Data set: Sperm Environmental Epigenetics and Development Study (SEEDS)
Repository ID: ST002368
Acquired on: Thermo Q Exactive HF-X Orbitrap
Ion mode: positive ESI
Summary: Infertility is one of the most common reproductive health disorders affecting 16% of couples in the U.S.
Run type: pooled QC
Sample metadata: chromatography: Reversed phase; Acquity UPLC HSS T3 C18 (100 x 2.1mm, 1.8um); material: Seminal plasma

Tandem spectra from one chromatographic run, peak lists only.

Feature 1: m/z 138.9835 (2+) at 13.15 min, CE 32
[85.3221,97.7%], [101.9853,87.0%], [112.6145,98.7%], [168.3724,100.0%]

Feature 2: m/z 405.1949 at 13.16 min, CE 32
[69.0447,7.8%], [165.0226,5.0%], [247.0608,5.8%], [265.0738,11.0%], [319.1155,3.2%], [355.1587,36.7%], [373.1662,100.0%], [387.1945,4.8%], [391.1633,40.5%]

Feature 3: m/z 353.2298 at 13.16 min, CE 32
[131.0009,6.7%], [219.1782,4.6%], [263.0541,3.5%], [266.9866,5.2%], [276.9818,2.9%], [335.2160,4.1%], [353.2335,100.0%]

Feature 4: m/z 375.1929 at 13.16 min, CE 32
[82.9443,18.2%], [162.8010,18.0%], [267.0915,58.5%], [291.7040,22.4%], [293.1085,31.4%], [357.1745,100.0%]

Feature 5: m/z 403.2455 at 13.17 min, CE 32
[385.2362,2.5%], [403.2455,100.0%]

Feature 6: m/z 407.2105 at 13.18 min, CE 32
[249.0839,3.8%], [267.0909,7.5%], [357.1754,25.6%], [375.1851,100.0%], [387.2074,4.0%], [389.2060,42.4%], [393.1951,76.3%], [405.2218,42.1%], [407.2138,52.9%]

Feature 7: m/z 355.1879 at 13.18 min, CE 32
[285.1428,2.9%], [309.2480,2.0%], [341.2304,3.4%], [355.1842,100.0%]

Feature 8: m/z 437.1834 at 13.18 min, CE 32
[140.9858,13.4%], [143.0006,13.2%], [156.9793,8.6%], [170.9958,23.4%], [174.9904,29.7%], [189.0055,47.6%], [191.0387,9.0%], [203.0289,11.6%], [209.0098,13.2%], [211.0262,14.6%], [213.0435,20.3%], [263.0583,18.4%], [265.0757,32.6%], [331.1913,10.6%], [349.1690,8.9%], [401.1808,26.4%], [405.1933,9.2%], [419.1794,100.0%]

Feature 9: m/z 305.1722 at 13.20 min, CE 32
[51.9401,15.9%], [67.9345,18.0%], [84.9597,9.3%], [201.8640,23.3%], [202.8735,68.3%], [203.8778,21.0%], [216.8904,11.8%], [218.8685,95.2%], [219.8757,31.4%], [220.8843,100.0%], [221.8854,10.5%], [230.8680,11.1%], [234.8982,22.0%], [242.9056,14.8%], [258.8423,9.0%], [276.8529,16.8%], [276.9466,8.3%], [290.9611,28.5%]

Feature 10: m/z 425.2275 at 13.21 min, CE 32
[80.9480,15.8%], [116.8413,9.0%], [242.9808,9.4%], [303.1052,11.2%], [321.1292,13.2%], [343.1105,9.4%], [364.2231,10.8%], [375.1352,17.3%], [389.2138,12.9%], [393.1499,32.5%], [407.2195,100.0%], [411.1486,14.2%], [425.2244,81.6%]

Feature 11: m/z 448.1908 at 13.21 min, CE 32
[65.9970,23.9%], [69.0958,24.1%], [72.9368,24.8%], [145.1013,56.0%], [309.2575,100.0%], [337.2532,37.6%], [355.2623,72.9%], [416.1625,56.8%]

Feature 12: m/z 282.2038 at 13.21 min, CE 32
[73.9529,3.0%], [206.0889,4.5%], [212.1162,5.1%], [226.1300,3.9%], [250.1779,93.9%], [282.2028,100.0%]
